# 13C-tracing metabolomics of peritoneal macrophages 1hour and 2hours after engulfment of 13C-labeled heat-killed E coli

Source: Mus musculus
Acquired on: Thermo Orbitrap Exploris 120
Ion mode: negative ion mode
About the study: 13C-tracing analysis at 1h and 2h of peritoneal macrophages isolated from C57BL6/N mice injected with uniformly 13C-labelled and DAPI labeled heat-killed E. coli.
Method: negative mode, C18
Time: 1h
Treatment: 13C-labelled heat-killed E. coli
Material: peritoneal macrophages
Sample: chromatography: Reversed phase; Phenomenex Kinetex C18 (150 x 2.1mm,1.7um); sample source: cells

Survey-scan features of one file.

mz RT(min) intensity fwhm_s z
284.103 1.88 1.1e5 8 -
462.963 1.88 1.1e5 1 -
449.130 1.88 9.7e4 6 -
371.207 1.88 9.3e4 5 -
141.017 1.88 6.4e5 5 -
295.086 1.88 3.1e5 9 -
313.115 1.88 2.8e5 7 -
208.109 1.88 2.6e5 10 -
92.928 1.88 2.3e5 11 -
295.137 1.88 1.6e5 3 -
587.308 1.88 1.5e5 2 -
265.142 1.88 1.2e5 2 -
201.906 1.88 1.1e5 6 -
275.072 1.88 1.1e5 8 -
253.093 1.89 4.0e5 8 -
209.155 1.89 2.4e5 2 -
476.979 1.89 9.9e4 2 -
256.846 1.89 9.4e4 6 -
341.179 1.89 9.1e4 4 -
297.135 1.89 7.6e4 9 -
162.100 1.89 5.8e4 4 -
335.021 1.89 3.7e5 7 1
287.223 1.89 1.7e5 5 -
349.073 1.89 1.7e5 7 -
305.033 1.89 1.3e5 3 -
146.966 1.89 1.3e5 18 -
239.129 1.89 1.1e5 2 -
284.108 1.89 1.1e5 8 -
392.977 1.89 9.6e4 2 -
303.181 1.89 6.4e4 5 -
152.002 1.89 6.0e4 2 -
283.137 1.90 3.6e5 2 -
534.985 1.90 2.6e5 1 -
239.067 1.90 2.0e5 2 -
506.989 1.90 1.7e5 1 -
94.925 1.90 1.4e5 9 -
271.155 1.90 1.2e5 6 -
346.049 1.90 1.1e5 9 -
299.081 1.90 7.6e4 2 -
442.993 1.90 7.5e4 1 -
172.958 1.90 6.9e4 11 -
447.187 1.90 6.2e4 3 -
94.981 1.90 1.3e5 5 -
289.070 1.90 9.7e4 6 -
375.203 1.90 7.9e4 8 -
401.218 1.90 7.6e4 3 -
357.174 1.90 7.1e4 1 -
138.020 1.91 3.9e5 3 -
223.118 1.91 3.1e5 11 -
256.192 1.91 1.3e5 2 -
490.130 1.91 1.1e5 6 -
249.150 1.91 8.1e4 2 -
321.220 1.91 5.8e5 2 1
282.207 1.91 4.4e5 2 1
582.378 1.91 4.4e5 9 -
601.323 1.91 3.4e5 2 1
273.075 1.91 2.7e5 7 -
169.087 1.91 2.5e5 5 -
257.133 1.91 2.4e5 9 -
329.197 1.91 2.0e5 2 -
238.102 1.91 1.3e5 8 -
212.131 1.91 1.2e5 9 -
345.155 1.91 8.9e4 12 -
145.051 1.91 7.6e4 1 -
168.030 1.91 6.6e4 1 -
211.098 1.91 6.3e4 2 -
163.080 1.91 5.7e4 2 -
197.808 1.92 3.4e5 3 -
307.159 1.92 3.2e5 1 -
150.002 1.92 1.9e5 2 -
257.819 1.92 1.7e5 4 -
425.071 1.92 1.1e5 9 -
196.134 1.92 9.2e4 2 -
329.234 1.92 5.1e5 2 1
222.121 1.92 4.5e5 10 -
309.153 1.92 4.1e5 2 -
129.092 1.92 3.8e5 5 -
194.987 1.92 3.0e5 2 -
208.105 1.92 1.6e5 10 -
177.092 1.92 1.4e5 3 -
389.291 1.92 1.3e5 7 -
355.195 1.92 9.5e4 4 -
211.036 1.92 9.2e4 1 -
219.088 1.92 8.9e4 6 -
169.834 1.92 7.9e4 7 -
185.155 1.92 6.7e4 9 -
413.070 1.92 6.6e4 1 -
355.112 1.92 4.8e5 2 1
365.140 1.92 4.2e5 2 -
397.078 1.92 3.3e5 2 -
705.425 1.92 2.4e5 2 1
437.071 1.92 1.9e5 2 -
382.131 1.92 1.6e5 2 -
255.822 1.92 1.5e5 7 -
309.171 1.92 1.5e5 2 -
199.805 1.92 1.4e5 5 -
323.107 1.92 1.4e5 2 -
595.313 1.92 1.4e5 1 -
617.295 1.92 1.3e5 1 -
333.135 1.92 1.1e5 1 -
